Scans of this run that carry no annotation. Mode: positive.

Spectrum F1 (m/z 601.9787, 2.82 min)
(217.0293; 100)
(360.0182; 72)
(339.9700; 71)
(116.0137; 53)
(245.0113; 51)
(458.9883; 41)
(167.0006; 29)
(120.0228; 24)
(486.9725; 19)
(361.0239; 17)
(340.9706; 16)
(459.9892; 15)
(263.0117; 14)
(329.0264; 12)

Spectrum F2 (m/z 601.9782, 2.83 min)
(217.0308; 100)
(360.0207; 81)
(339.9695; 79)
(116.0136; 57)
(245.0109; 55)
(458.9862; 43)
(167.0008; 40)
(120.0227; 32)
(486.9709; 21)
(218.0308; 20)
(159.9729; 19)
(263.0127; 18)
(246.0153; 13)
(230.0036; 12)

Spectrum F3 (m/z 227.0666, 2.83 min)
(227.0671; 100)
(86.0529; 37)
(182.0663; 15)
(199.0849; 10)
(154.0839; 8)
(98.0468; 8)
(114.0358; 8)
(114.9968; 5)
(155.0377; 5)
(181.0147; 4)
(182.9681; 4)
(84.0403; 3)
(182.0037; 3)
(183.0746; 3)

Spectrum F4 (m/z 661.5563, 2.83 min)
(244.9959; 100)
(583.0472; 15)
(496.0763; 14)
(298.0341; 12)
(245.9983; 12)
(86.0543; 11)
(199.0111; 10)
(397.0535; 9)
(197.0345; 8)
(342.0181; 7)
(229.0456; 7)
(120.0223; 7)
(171.0309; 7)
(181.0102; 6)

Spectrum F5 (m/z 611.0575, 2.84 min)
(244.9967; 100)
(169.0527; 16)
(197.0341; 15)
(583.0460; 15)
(86.0541; 14)
(296.0548; 13)
(245.9988; 13)
(395.0773; 10)
(287.0140; 8)
(120.0223; 8)
(229.0452; 6)
(217.0296; 6)
(295.0479; 6)
(584.0505; 6)

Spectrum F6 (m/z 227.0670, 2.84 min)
(227.0667; 100)
(86.0537; 47)
(182.0675; 30)
(114.0365; 13)
(154.0851; 11)
(199.0876; 9)
(137.9794; 4)
(181.0094; 3)
(183.0117; 3)
(155.0897; 3)
(182.0036; 3)
(97.0176; 3)
(112.0571; 2)
(200.0852; 2)

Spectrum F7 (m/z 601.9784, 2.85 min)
(360.0208; 100)
(339.9713; 83)
(217.0303; 77)
(245.0102; 64)
(116.0138; 49)
(458.9862; 46)
(167.0003; 28)
(120.0227; 27)
(486.9717; 26)
(361.0232; 23)
(263.0120; 18)
(218.0327; 16)
(340.9728; 16)
(86.0533; 14)

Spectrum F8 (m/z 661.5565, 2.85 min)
(244.9964; 100)
(199.0131; 18)
(298.0349; 17)
(583.0472; 16)
(397.0550; 15)
(229.0444; 15)
(496.0775; 14)
(244.0127; 14)
(86.0531; 14)
(120.0208; 12)
(192.0226; 12)
(171.0300; 11)
(101.0224; 10)
(195.0176; 9)

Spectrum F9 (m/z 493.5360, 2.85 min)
(116.0146; 100)
(136.0094; 37)
(155.0069; 32)
(365.0468; 24)
(120.0216; 23)
(235.0305; 22)
(399.0163; 21)
(183.0614; 18)
(337.0662; 17)
(229.0452; 17)
(217.0316; 16)
(263.0141; 15)
(86.0546; 15)
(110.0185; 11)

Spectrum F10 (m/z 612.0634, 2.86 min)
(244.9968; 100)
(287.0138; 68)
(173.9825; 58)
(344.0184; 51)
(199.0491; 47)
(583.0469; 33)
(259.0318; 26)
(171.0673; 24)
(226.9933; 21)
(197.0332; 18)
(86.0541; 17)
(296.0559; 16)
(298.0693; 15)
(169.0519; 14)

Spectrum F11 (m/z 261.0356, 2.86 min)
(120.0223; 100)
(261.0345; 67)
(86.0536; 26)
(188.0520; 19)
(216.0343; 17)
(233.0570; 10)
(112.9773; 9)
(114.0366; 8)
(217.0369; 5)
(121.0252; 5)
(105.0177; 5)
(189.0519; 5)
(103.0047; 4)
(234.0540; 4)

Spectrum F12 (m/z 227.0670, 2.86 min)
(227.0688; 100)
(86.0530; 49)
(199.0846; 31)
(154.0840; 21)
(182.0633; 21)
(181.0099; 15)
(114.0367; 7)
(82.0256; 7)
(176.0285; 7)
(207.9823; 6)
(213.0582; 6)
(182.0061; 5)
(87.0566; 5)
(97.0064; 5)

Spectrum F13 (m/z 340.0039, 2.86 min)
(340.0034; 100)
(234.0123; 75)
(167.9728; 10)
(106.9959; 10)
(116.0156; 9)
(233.0045; 8)
(212.0148; 7)
(235.0119; 7)
(218.9976; 5)
(86.0553; 3)
(190.0059; 3)
(210.0224; 3)
(177.0011; 3)
(206.0299; 2)

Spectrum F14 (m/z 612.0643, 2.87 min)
(287.0141; 100)
(173.9828; 89)
(344.0188; 68)
(199.0492; 65)
(244.9980; 53)
(259.0321; 43)
(583.0489; 37)
(171.0672; 27)
(226.9945; 26)
(120.0225; 19)
(298.0704; 18)
(199.0146; 16)
(288.0155; 15)
(86.0546; 15)

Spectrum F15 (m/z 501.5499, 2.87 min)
(229.0466; 100)
(383.0472; 59)
(86.0539; 52)
(185.0773; 49)
(136.0099; 48)
(213.0579; 46)
(245.0125; 27)
(399.0143; 24)
(155.0066; 20)
(217.0297; 20)
(120.0231; 17)
(286.0404; 17)
(230.0489; 14)
(127.0256; 14)

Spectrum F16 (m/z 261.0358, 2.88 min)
(120.0229; 100)
(261.0325; 64)
(188.0545; 31)
(86.0548; 31)
(233.0523; 22)
(216.0377; 13)
(132.0165; 11)
(234.0593; 7)
(103.0025; 6)
(148.0016; 6)
(188.0173; 5)
(115.0041; 5)
(113.9853; 4)
(136.0136; 4)

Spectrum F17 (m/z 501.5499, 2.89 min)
(229.0461; 100)
(136.0097; 78)
(185.0763; 62)
(86.0533; 58)
(383.0471; 54)
(213.0578; 53)
(245.0091; 28)
(217.0286; 22)
(120.0225; 20)
(286.0419; 17)
(127.0254; 17)
(399.0135; 17)
(384.0488; 16)
(155.0064; 15)

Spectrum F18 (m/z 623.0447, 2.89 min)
(229.0459; 100)
(281.0168; 21)
(212.0017; 21)
(606.0284; 19)
(230.0497; 15)
(395.0047; 15)
(308.9984; 13)
(440.0405; 13)
(607.0291; 6)
(167.0013; 6)
(156.0272; 6)
(86.0539; 5)
(396.0048; 5)
(263.0129; 4)

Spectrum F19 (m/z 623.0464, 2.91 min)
(229.0459; 100)
(212.0013; 21)
(281.0155; 20)
(606.0304; 18)
(230.0492; 16)
(308.9980; 12)
(395.0046; 11)
(440.0435; 10)
(217.0315; 8)
(86.0540; 7)
(183.0626; 7)
(607.0294; 6)
(230.0042; 5)
(377.9868; 5)

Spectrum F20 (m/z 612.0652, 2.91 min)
(173.9834; 100)
(259.0333; 56)
(287.0136; 47)
(344.0201; 43)
(199.0479; 30)
(244.9993; 23)
(116.0139; 22)
(120.0220; 21)
(230.0052; 19)
(197.0338; 18)
(199.0128; 17)
(342.0153; 17)
(583.0467; 16)
(171.0683; 16)

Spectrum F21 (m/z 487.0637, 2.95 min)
(215.0371; 100)
(188.0536; 72)
(273.0314; 60)
(374.0320; 56)
(132.0176; 45)
(487.0630; 38)
(245.0488; 23)
(375.0336; 14)
(229.0273; 14)
(216.0407; 12)
(189.0554; 12)
(105.0195; 10)
(116.0151; 8)
(274.0326; 8)

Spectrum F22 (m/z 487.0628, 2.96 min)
(215.0375; 100)
(273.0314; 48)
(374.0318; 46)
(487.0631; 41)
(188.0546; 39)
(132.0180; 25)
(245.0496; 20)
(229.0249; 14)
(216.0400; 13)
(375.0341; 8)
(274.0351; 8)
(189.0574; 7)
(105.0183; 6)
(272.0328; 5)

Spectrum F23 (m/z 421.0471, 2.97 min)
(207.0145; 100)
(215.0370; 82)
(151.0508; 75)
(179.0341; 25)
(208.0182; 11)
(244.0305; 11)
(116.0180; 10)
(216.0412; 9)
(419.0096; 7)
(179.0005; 7)
(190.9901; 7)
(191.9933; 7)
(86.0552; 6)
(212.0053; 6)

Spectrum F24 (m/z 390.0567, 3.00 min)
(188.0549; 100)
(277.0243; 99)
(390.0558; 63)
(132.0176; 51)
(273.0315; 34)
(120.0235; 25)
(245.0496; 23)
(189.0599; 11)
(278.0266; 11)
(86.0544; 11)
(231.0421; 10)
(130.0027; 9)
(133.0223; 7)
(117.0012; 7)

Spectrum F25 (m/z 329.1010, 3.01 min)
(329.1000; 100)
(175.0371; 13)
(116.0146; 9)
(312.0884; 8)
(270.0776; 5)
(112.0309; 4)
(158.0215; 4)
(130.0338; 3)
(172.0874; 3)
(86.0507; 3)
(313.0872; 2)
(303.0041; 2)
(105.9987; 2)
(235.9601; 2)

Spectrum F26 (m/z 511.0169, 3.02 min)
(254.9933; 100)
(227.0113; 59)
(282.9756; 44)
(130.0027; 29)
(229.0469; 20)
(255.9962; 15)
(379.9831; 8)
(228.0138; 7)
(283.9780; 7)
(131.0053; 2)

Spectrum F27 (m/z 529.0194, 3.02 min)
(254.9936; 100)
(227.0112; 77)
(282.9752; 51)
(130.0030; 34)
(229.0469; 23)
(379.9820; 14)
(255.9968; 12)
(228.0140; 11)
(283.9776; 9)
(157.9852; 4)
(131.0075; 4)
(230.0515; 3)
(257.0004; 2)
(380.9878; 2)

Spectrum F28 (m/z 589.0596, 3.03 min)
(326.0553; 100)
(236.0290; 35)
(264.0099; 32)
(229.0469; 24)
(150.9790; 21)
(327.0591; 16)
(219.0088; 15)
(183.9895; 15)
(162.9739; 14)
(151.9618; 7)
(237.0299; 6)
(237.0138; 5)
(346.9774; 5)
(86.0543; 5)

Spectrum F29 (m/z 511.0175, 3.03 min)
(254.9936; 100)
(227.0117; 45)
(282.9762; 41)
(130.0034; 20)
(229.0458; 19)
(255.9960; 13)
(379.9827; 7)
(228.0154; 6)
(283.9787; 6)
(116.0159; 3)
(86.0560; 3)
(131.0039; 2)
(244.9969; 2)

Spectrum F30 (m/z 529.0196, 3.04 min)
(227.0116; 100)
(254.9936; 95)
(282.9757; 57)
(130.0030; 52)
(229.0476; 28)
(255.9966; 18)
(228.0148; 15)
(379.9829; 15)
(283.9769; 11)
(131.0055; 5)
(157.9855; 5)
(86.0548; 3)
(155.0079; 2)

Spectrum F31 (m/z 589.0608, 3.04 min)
(326.0551; 100)
(236.0284; 40)
(229.0464; 32)
(150.9793; 28)
(264.0113; 25)
(183.9889; 23)
(327.0587; 19)
(219.0110; 17)
(237.0296; 12)
(162.9730; 11)
(151.9617; 9)
(318.9954; 8)
(244.9979; 7)
(346.9722; 7)

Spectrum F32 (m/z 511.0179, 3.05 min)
(254.9936; 100)
(227.0111; 56)
(282.9763; 50)
(229.0466; 25)
(130.0030; 25)
(255.9960; 18)
(120.0233; 10)
(245.0006; 8)
(228.0152; 7)
(283.9810; 7)
(86.0555; 6)
(116.0160; 6)
(171.0699; 5)
(230.0496; 5)

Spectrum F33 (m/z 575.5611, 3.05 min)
(344.0195; 100)
(197.0723; 48)
(226.9978; 39)
(229.0457; 38)
(217.0321; 33)
(342.0208; 32)
(199.0124; 31)
(245.0099; 26)
(120.0258; 25)
(225.0532; 24)
(86.0547; 23)
(195.0213; 22)
(98.0507; 22)
(116.0147; 20)

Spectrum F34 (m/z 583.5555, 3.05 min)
(360.0248; 100)
(229.0465; 57)
(263.0168; 55)
(154.0112; 35)
(326.0554; 34)
(344.0232; 32)
(126.0310; 29)
(120.0230; 28)
(86.0539; 26)
(114.0378; 25)
(226.9954; 23)
(244.0134; 22)
(217.0301; 21)
(215.0373; 20)

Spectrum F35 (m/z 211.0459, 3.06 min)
(211.0474; 100)
(86.0555; 32)
(183.0593; 13)
(138.0538; 10)
(154.0013; 7)
(199.9756; 5)
(140.0795; 5)
(84.9173; 5)
(150.0356; 5)
(193.0304; 4)
(152.9834; 4)
(83.0359; 4)
(114.0383; 3)
(127.0274; 3)

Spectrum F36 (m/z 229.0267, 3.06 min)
(229.0270; 100)
(148.0075; 83)
(107.9930; 79)
(181.0117; 23)
(149.0068; 11)
(211.0263; 6)
(93.9845; 5)
(206.9940; 5)
(87.9798; 4)
(117.0235; 4)
(122.8758; 4)
(209.9899; 4)
(124.9996; 3)
(118.9935; 3)

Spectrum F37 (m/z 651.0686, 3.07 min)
(244.0154; 100)
(309.0398; 14)
(245.0193; 12)
(147.0067; 9)
(229.0479; 7)
(408.0602; 6)
(86.0548; 5)
(116.0171; 5)
(310.0427; 4)
(129.9888; 3)
(120.0236; 3)
(263.0110; 3)
(169.0544; 3)
(227.0115; 3)

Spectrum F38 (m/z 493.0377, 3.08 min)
(279.0043; 100)
(194.0268; 86)
(223.0404; 55)
(376.0123; 32)
(348.0303; 26)
(269.0253; 18)
(447.0536; 16)
(493.0374; 14)
(280.0070; 14)
(215.0382; 13)
(251.0227; 12)
(195.0314; 10)
(224.0418; 7)
(154.0510; 7)

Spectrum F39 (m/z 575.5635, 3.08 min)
(344.0255; 100)
(229.0476; 78)
(120.0245; 77)
(197.0737; 62)
(247.0290; 58)
(230.0079; 54)
(86.0537; 49)
(261.0342; 46)
(199.0154; 41)
(226.9972; 40)
(217.0321; 40)
(84.0046; 33)
(326.0573; 32)
(345.0291; 32)

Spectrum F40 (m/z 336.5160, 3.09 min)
(116.0164; 100)
(86.0561; 33)
(231.0198; 30)
(251.9465; 18)
(259.0005; 16)
(318.9817; 13)
(145.9661; 13)
(293.0521; 9)
(223.9819; 8)
(134.0350; 8)
(292.0060; 8)
(179.0355; 8)
(120.0279; 7)
(183.0607; 7)

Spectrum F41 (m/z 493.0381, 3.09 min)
(279.0044; 100)
(194.0272; 86)
(223.0401; 55)
(376.0128; 35)
(269.0247; 23)
(348.0288; 22)
(447.0523; 18)
(493.0368; 18)
(251.0238; 13)
(215.0393; 11)
(280.0086; 9)
(229.0502; 9)
(195.0320; 9)
(154.0506; 8)

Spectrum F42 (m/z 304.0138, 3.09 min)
(229.9733; 100)
(286.0103; 36)
(304.0148; 29)
(258.0333; 24)
(188.0592; 23)
(234.0403; 18)
(170.9874; 14)
(186.0035; 11)
(169.9814; 8)
(132.0183; 8)
(133.0168; 7)
(119.0174; 7)
(143.0029; 6)
(285.9703; 6)

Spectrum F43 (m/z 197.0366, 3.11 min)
(197.0374; 100)
(154.0014; 16)
(169.0587; 12)
(124.0542; 10)
(149.0454; 9)
(110.0184; 8)
(99.0107; 7)
(130.0000; 7)
(149.9638; 6)
(178.0596; 6)
(166.0283; 6)
(139.0084; 6)
(155.0082; 6)
(167.0043; 5)

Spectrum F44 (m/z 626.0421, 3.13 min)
(273.0086; 100)
(177.9785; 70)
(205.9604; 57)
(326.0571; 49)
(397.9990; 44)
(211.0466; 38)
(300.9904; 37)
(183.0638; 34)
(159.9759; 17)
(187.9583; 15)
(274.0108; 15)
(116.0162; 13)
(511.0345; 8)
(327.0594; 8)

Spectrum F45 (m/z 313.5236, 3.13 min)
(273.0089; 100)
(116.0160; 85)
(300.9907; 81)
(177.9782; 77)
(205.9602; 43)
(86.0556; 31)
(159.9753; 15)
(274.0106; 14)
(301.9978; 9)
(187.9579; 9)
(178.9819; 8)
(183.0634; 7)
(131.9937; 6)
(206.9617; 6)

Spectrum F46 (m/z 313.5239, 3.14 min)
(273.0075; 100)
(116.0154; 73)
(177.9785; 71)
(300.9908; 55)
(205.9608; 45)
(86.0557; 21)
(159.9769; 15)
(274.0096; 11)
(187.9568; 10)
(178.9788; 8)
(301.9954; 7)
(183.0655; 7)
(131.9948; 5)
(204.9767; 4)

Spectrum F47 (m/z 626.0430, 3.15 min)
(273.0088; 100)
(326.0577; 98)
(397.9995; 86)
(211.0466; 82)
(300.9911; 74)
(177.9788; 53)
(205.9608; 45)
(183.0645; 42)
(116.0159; 21)
(399.0013; 18)
(274.0112; 16)
(327.0608; 16)
(511.0319; 15)
(159.9761; 13)

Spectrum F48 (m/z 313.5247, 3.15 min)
(273.0092; 100)
(116.0161; 70)
(177.9780; 66)
(300.9909; 57)
(205.9606; 42)
(86.0556; 18)
(159.9755; 14)
(274.0124; 12)
(183.0630; 8)
(301.9951; 7)
(131.9947; 6)
(187.9565; 6)
(206.9639; 4)
(178.9828; 3)

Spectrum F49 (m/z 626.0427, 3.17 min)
(326.0572; 100)
(273.0089; 94)
(211.0466; 92)
(397.9998; 86)
(300.9913; 72)
(177.9784; 45)
(183.0648; 43)
(205.9607; 41)
(511.0326; 20)
(399.0027; 19)
(327.0605; 18)
(116.0168; 17)
(274.0116; 16)
(187.9587; 13)

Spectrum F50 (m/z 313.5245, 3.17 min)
(273.0088; 100)
(177.9791; 68)
(116.0163; 62)
(300.9908; 54)
(205.9610; 40)
(86.0567; 18)
(159.9769; 11)
(187.9583; 11)
(274.0107; 10)
(178.9799; 7)
(183.0607; 7)
(131.9929; 7)
(204.9750; 6)
(117.0174; 6)

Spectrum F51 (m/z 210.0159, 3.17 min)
(86.0551; 100)
(138.0669; 93)
(164.0321; 84)
(154.0019; 81)
(136.0482; 79)
(183.0641; 62)
(155.0848; 59)
(80.0127; 58)
(164.9434; 44)
(117.0078; 42)
(135.0332; 41)
(114.0338; 32)
(115.0017; 31)
(182.0286; 30)

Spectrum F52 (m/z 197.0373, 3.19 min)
(197.0378; 100)
(100.0236; 17)
(169.0573; 16)
(125.0522; 12)
(154.0031; 9)
(144.9726; 9)
(152.9925; 9)
(193.9380; 9)
(179.0321; 8)
(153.0659; 7)
(190.9792; 7)
(130.9276; 7)
(170.0199; 7)
(98.0156; 7)

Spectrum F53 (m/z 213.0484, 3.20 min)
(213.0480; 100)
(98.0145; 11)
(86.0516; 5)
(85.0228; 4)
(135.0317; 4)
(154.9710; 4)
(109.9841; 3)
(153.0031; 3)
(147.9184; 3)
(146.0339; 3)
(184.0679; 3)
(155.0055; 3)
(196.0273; 3)
(95.0363; 3)

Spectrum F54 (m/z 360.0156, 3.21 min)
(360.0160; 100)
(300.0221; 92)
(270.0257; 72)
(282.0199; 61)
(102.9898; 38)
(296.0305; 28)
(258.0295; 25)
(156.0099; 24)
(324.0162; 22)
(301.0269; 20)
(314.0355; 19)
(271.0257; 19)
(155.0003; 18)
(166.9948; 15)

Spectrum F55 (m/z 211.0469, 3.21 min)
(211.0480; 100)
(86.0540; 17)
(98.0141; 12)
(153.9994; 9)
(137.0081; 8)
(87.0556; 7)
(183.0612; 7)
(204.9834; 7)
(120.9636; 6)
(182.0074; 5)
(168.9966; 5)
(155.0742; 5)
(84.0401; 5)
(194.9928; 5)

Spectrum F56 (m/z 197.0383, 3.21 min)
(197.0368; 100)
(154.0051; 11)
(141.9846; 8)
(155.0058; 8)
(187.9531; 8)
(149.0378; 7)
(180.0163; 6)
(195.0680; 6)
(95.0308; 5)
(136.0344; 5)
(83.0115; 5)
(100.0252; 5)
(98.0107; 4)
(120.0220; 4)

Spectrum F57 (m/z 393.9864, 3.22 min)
(303.9966; 100)
(333.9920; 98)
(393.9833; 95)
(315.9891; 75)
(156.0081; 53)
(168.0005; 40)
(91.0101; 37)
(291.9988; 36)
(102.9909; 25)
(375.9806; 24)
(334.9962; 22)
(116.0115; 20)
(207.0162; 20)
(304.9993; 19)

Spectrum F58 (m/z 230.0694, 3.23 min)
(132.0410; 100)
(86.0553; 54)
(99.0333; 20)
(181.0131; 13)
(184.0859; 10)
(230.0714; 6)
(161.0574; 4)
(133.0435; 4)
(182.0164; 3)
(172.0135; 3)
(97.9831; 3)
(155.0701; 3)
(185.0609; 3)
(165.8910; 2)

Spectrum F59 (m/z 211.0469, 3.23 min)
(211.0471; 100)
(86.0566; 14)
(98.0154; 12)
(154.0059; 6)
(194.8930; 6)
(183.0641; 5)
(138.0649; 5)
(186.9706; 5)
(154.0293; 4)
(193.0312; 4)
(110.0186; 4)
(126.0195; 4)
(137.1666; 4)
(192.9181; 3)

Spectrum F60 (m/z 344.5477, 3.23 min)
(249.0473; 100)
(153.0326; 46)
(221.0628; 42)
(147.0071; 31)
(209.0525; 31)
(193.0789; 24)
(244.0172; 23)
(231.0143; 22)
(116.0126; 17)
(343.0066; 17)
(129.9886; 13)
(226.9955; 11)
(180.9931; 10)
(229.0494; 9)

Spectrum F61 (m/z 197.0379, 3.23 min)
(197.0381; 100)
(169.0530; 25)
(173.0085; 16)
(98.0164; 14)
(122.0137; 12)
(164.0085; 10)
(187.9777; 8)
(97.9442; 8)
(124.0530; 7)
(141.0729; 7)
(180.0638; 7)
(165.0643; 6)
(151.9971; 6)
(153.9936; 6)

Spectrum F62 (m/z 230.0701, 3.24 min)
(132.0409; 100)
(86.0560; 66)
(99.0338; 31)
(181.0152; 17)
(184.0856; 9)
(133.0411; 5)
(182.0165; 5)
(223.9741; 5)
(107.9952; 4)
(124.0305; 3)
(153.9476; 3)
(207.9959; 3)
(180.9890; 3)
(135.0590; 3)

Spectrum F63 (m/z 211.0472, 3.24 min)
(211.0470; 100)
(86.0538; 13)
(138.0647; 9)
(84.9939; 8)
(153.9953; 8)
(209.0280; 7)
(110.0252; 7)
(164.0311; 6)
(146.0289; 6)
(123.0267; 5)
(114.0284; 4)
(126.0210; 4)
(175.0583; 4)
(166.0447; 4)

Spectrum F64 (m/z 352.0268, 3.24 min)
(235.0003; 100)
(179.0352; 69)
(352.0250; 36)
(236.0085; 13)
(194.0317; 7)
(207.0176; 7)
(122.9988; 6)
(116.0160; 6)
(96.0378; 5)
(350.0369; 5)
(279.0826; 4)
(297.3585; 4)
(161.0349; 4)
(180.0374; 4)

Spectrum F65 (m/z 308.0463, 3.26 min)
(181.9976; 100)
(136.0143; 92)
(164.9784; 41)
(118.9922; 21)
(122.9849; 18)
(306.0780; 16)
(137.0107; 12)
(91.0104; 11)
(127.0546; 9)
(183.0043; 7)
(182.0258; 5)
(165.0623; 4)
(263.0021; 4)
(192.0511; 4)

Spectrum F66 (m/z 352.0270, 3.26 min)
(235.0012; 100)
(179.0349; 97)
(352.0270; 77)
(236.0063; 47)
(193.0449; 33)
(350.0286; 32)
(207.0191; 31)
(279.0800; 30)
(155.0102; 28)
(84.0432; 24)
(192.0155; 23)
(255.9484; 22)
(193.1266; 19)
(297.0233; 19)

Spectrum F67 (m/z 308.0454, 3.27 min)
(181.9979; 100)
(136.0124; 79)
(164.9780; 45)
(182.9993; 17)
(306.0824; 15)
(127.0529; 10)
(262.0579; 10)
(137.0128; 10)
(122.9862; 7)
(118.9940; 7)
(192.0402; 6)
(262.9992; 5)
(167.0076; 5)
(228.9608; 4)

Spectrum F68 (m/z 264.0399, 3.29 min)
(120.0255; 100)
(166.0105; 79)
(167.0163; 11)
(99.0336; 10)
(121.0301; 5)
(262.0283; 3)
(251.9875; 3)
(148.9931; 2)

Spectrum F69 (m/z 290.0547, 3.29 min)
(290.0557; 100)
(248.0269; 55)
(110.0191; 28)
(203.9809; 13)
(116.0158; 13)
(251.0357; 13)
(175.9974; 10)
(167.9735; 9)
(223.0555; 8)
(86.0562; 7)
(178.0528; 7)
(247.0142; 6)
(206.0009; 5)
(220.0481; 4)

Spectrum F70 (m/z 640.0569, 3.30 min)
(287.0194; 100)
(191.9888; 79)
(326.0595; 65)
(211.0481; 64)
(412.0124; 63)
(183.0651; 47)
(219.9719; 41)
(315.0037; 41)
(360.0290; 28)
(327.0621; 19)
(116.0181; 19)
(525.0465; 18)
(288.0223; 15)
(413.0139; 12)

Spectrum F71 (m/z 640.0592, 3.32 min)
(287.0215; 100)
(360.0307; 81)
(211.0476; 69)
(191.9906; 61)
(183.0664; 59)
(326.0623; 52)
(219.9723; 46)
(412.0128; 45)
(315.0003; 38)
(154.0512; 34)
(263.0205; 24)
(229.0532; 23)
(413.0122; 22)
(116.0168; 19)

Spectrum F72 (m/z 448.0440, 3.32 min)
(120.0245; 100)
(216.0047; 44)
(168.0043; 33)
(206.0248; 29)
(420.0011; 28)
(169.0042; 25)
(170.0200; 15)
(214.9868; 14)
(130.0057; 14)
(145.9926; 13)
(187.9922; 13)
(421.0101; 12)
(182.0100; 11)
(401.9959; 9)

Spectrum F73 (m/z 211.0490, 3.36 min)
(211.0480; 100)
(168.9960; 26)
(192.9851; 22)
(139.9861; 19)
(86.0570; 18)
(114.0397; 10)
(154.0043; 9)
(138.0677; 8)
(183.0632; 6)
(155.0952; 6)
(95.9975; 5)
(115.0019; 5)
(98.0213; 5)
(127.9914; 5)

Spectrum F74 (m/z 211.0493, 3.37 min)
(211.0494; 100)
(192.9877; 30)
(169.0003; 23)
(86.0571; 17)
(166.9842; 7)
(139.9860; 7)
(98.0147; 6)
(138.0641; 5)
(142.0029; 5)
(183.0659; 5)
(154.0058; 4)
(115.0003; 4)
(167.0766; 4)
(168.9725; 4)

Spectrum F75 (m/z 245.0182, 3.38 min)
(245.0205; 100)
(154.0056; 25)
(120.0269; 21)
(97.0208; 16)
(107.0115; 16)
(93.0025; 15)
(235.0199; 13)
(190.0353; 12)
(179.0075; 12)
(239.0047; 12)
(116.9938; 11)
(86.0210; 9)
(164.0217; 9)
(110.0086; 8)

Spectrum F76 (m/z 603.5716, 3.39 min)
(344.0280; 100)
(230.0097; 66)
(583.0671; 50)
(136.0127; 48)
(227.0003; 47)
(199.0181; 31)
(154.0502; 30)
(455.0638; 20)
(365.0581; 19)
(120.0284; 19)
(86.0559; 18)
(281.0607; 18)
(337.0724; 18)
(345.0313; 16)

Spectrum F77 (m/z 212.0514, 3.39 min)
(169.0007; 100)
(192.9902; 97)
(183.0676; 55)
(86.0564; 50)
(212.0522; 49)
(98.0171; 33)
(142.0009; 23)
(166.9841; 20)
(167.9890; 20)
(139.9860; 18)
(155.0821; 17)
(168.0977; 14)
(143.1800; 13)
(114.0407; 12)

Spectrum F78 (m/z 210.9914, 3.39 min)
(210.9928; 100)
(168.9969; 30)
(192.9875; 21)
(86.0560; 10)
(183.0680; 10)
(98.0149; 6)
(138.0637; 4)
(139.9857; 4)
(184.9889; 4)
(167.9939; 3)
(165.9866; 3)
(154.0030; 3)
(191.9786; 3)
(135.0230; 3)

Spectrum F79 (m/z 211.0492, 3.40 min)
(211.0491; 100)
(86.0576; 13)
(168.9998; 7)
(114.0375; 7)
(183.0667; 7)
(98.0139; 4)
(167.9955; 4)
(166.9886; 3)
(110.0209; 3)
(140.9901; 2)
(97.9466; 2)
(140.0250; 2)
(138.0464; 2)
(168.0610; 2)

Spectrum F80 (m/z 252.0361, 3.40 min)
(130.0062; 100)
(252.0352; 86)
(123.0359; 55)
(120.0250; 9)
(225.0607; 7)
(156.0104; 7)
(98.0166; 6)
(131.0136; 6)
(139.0609; 6)
(167.9879; 6)
(227.9682; 6)
(135.0374; 6)
(92.0117; 5)
(248.0477; 5)

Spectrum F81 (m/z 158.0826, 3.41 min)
(158.0808; 100)
(110.9171; 16)
(146.0166; 9)
(115.9147; 9)
(156.0166; 8)
(101.0085; 6)
(92.0083; 5)
(142.8920; 5)
(92.9053; 3)
(117.9015; 3)

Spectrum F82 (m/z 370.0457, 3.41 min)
(273.0106; 100)
(177.9838; 84)
(229.0524; 66)
(300.9942; 60)
(205.9633; 34)
(274.0135; 21)
(187.9640; 16)
(183.0659; 14)
(206.9602; 12)
(159.9817; 12)
(211.0486; 11)
(301.9987; 10)
(230.0552; 9)
(86.0545; 7)

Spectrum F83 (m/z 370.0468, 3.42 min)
(229.0524; 100)
(300.9956; 93)
(273.0132; 93)
(177.9820; 47)
(205.9635; 31)
(183.0661; 23)
(274.0160; 21)
(301.9977; 20)
(159.9771; 15)
(86.0573; 13)
(211.0485; 10)
(230.0607; 8)
(187.9609; 7)
(132.0407; 7)

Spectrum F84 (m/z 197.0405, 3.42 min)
(197.0404; 100)
(169.0551; 17)
(95.0442; 7)
(152.9975; 7)
(121.0204; 7)
(134.0253; 7)
(138.0089; 7)
(131.9101; 6)
(172.8970; 6)
(179.0164; 6)
(179.9913; 6)
(100.0303; 6)
(83.0216; 5)
(195.0245; 5)

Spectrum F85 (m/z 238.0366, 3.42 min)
(178.0438; 100)
(238.0375; 97)
(179.0449; 22)
(137.0441; 14)
(148.0052; 12)
(109.0168; 10)
(215.9785; 9)
(107.0352; 9)
(109.0499; 9)
(196.8604; 8)
(92.0164; 7)
(113.0075; 7)
(136.0516; 6)
(210.0006; 6)

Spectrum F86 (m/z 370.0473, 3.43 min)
(273.0127; 100)
(300.9955; 85)
(229.0537; 49)
(177.9815; 39)
(205.9636; 34)
(86.0563; 22)
(274.0131; 17)
(301.9964; 13)
(211.0493; 12)
(183.0642; 11)
(159.9800; 10)
(178.9841; 10)
(230.0575; 7)
(206.9632; 6)

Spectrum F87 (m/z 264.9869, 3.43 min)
(264.9886; 100)
(192.9967; 10)
(151.0169; 10)
(153.0300; 9)
(250.0096; 8)
(220.0408; 7)
(146.9993; 7)
(157.0606; 7)
(86.0570; 6)
(95.0057; 6)
(191.0700; 6)

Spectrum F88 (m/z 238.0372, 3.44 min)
(178.0419; 100)
(238.0352; 59)
(148.0078; 37)
(109.0188; 16)
(134.0373; 12)
(137.0392; 12)
(150.0722; 12)
(136.0589; 11)
(220.0101; 10)
(119.0286; 10)
(79.0163; 9)
(133.9508; 9)
(179.0407; 9)
(86.0581; 9)

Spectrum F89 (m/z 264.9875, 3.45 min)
(264.9879; 100)
(210.0195; 44)
(165.9960; 17)
(86.0566; 13)
(258.9318; 12)
(136.0163; 12)
(192.9999; 12)
(182.0180; 12)
(203.9570; 11)
(232.0029; 10)
(241.9762; 10)
(221.0711; 10)
(188.8607; 9)
(153.9772; 9)

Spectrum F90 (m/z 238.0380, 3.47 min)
(238.0359; 100)
(178.0437; 81)
(148.0096; 28)
(150.0623; 13)
(136.0504; 10)
(149.0090; 9)
(125.0158; 9)
(204.9827; 8)
(232.8713; 6)
(109.0157; 6)
(136.0195; 6)
(181.0036; 5)
(170.9825; 5)
(235.9007; 4)

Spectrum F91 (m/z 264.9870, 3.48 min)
(264.9880; 100)
(86.0580; 12)
(245.0216; 8)
(84.0356; 7)
(180.0147; 6)
(236.9876; 6)
(241.0143; 6)
(166.0162; 5)
(175.0209; 5)
(230.0055; 5)
(173.0348; 5)
(246.0447; 5)
(80.0110; 5)
(210.0161; 5)

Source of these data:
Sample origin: Escherichia coli
Mass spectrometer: maXis 4G
Medium: tryptic soy broth
Material: culture supernatant
Extract: solid-phase extraction, methanol eluate
Title: AMG Bloom Attack
Tags: bacteria, cultures, bloom
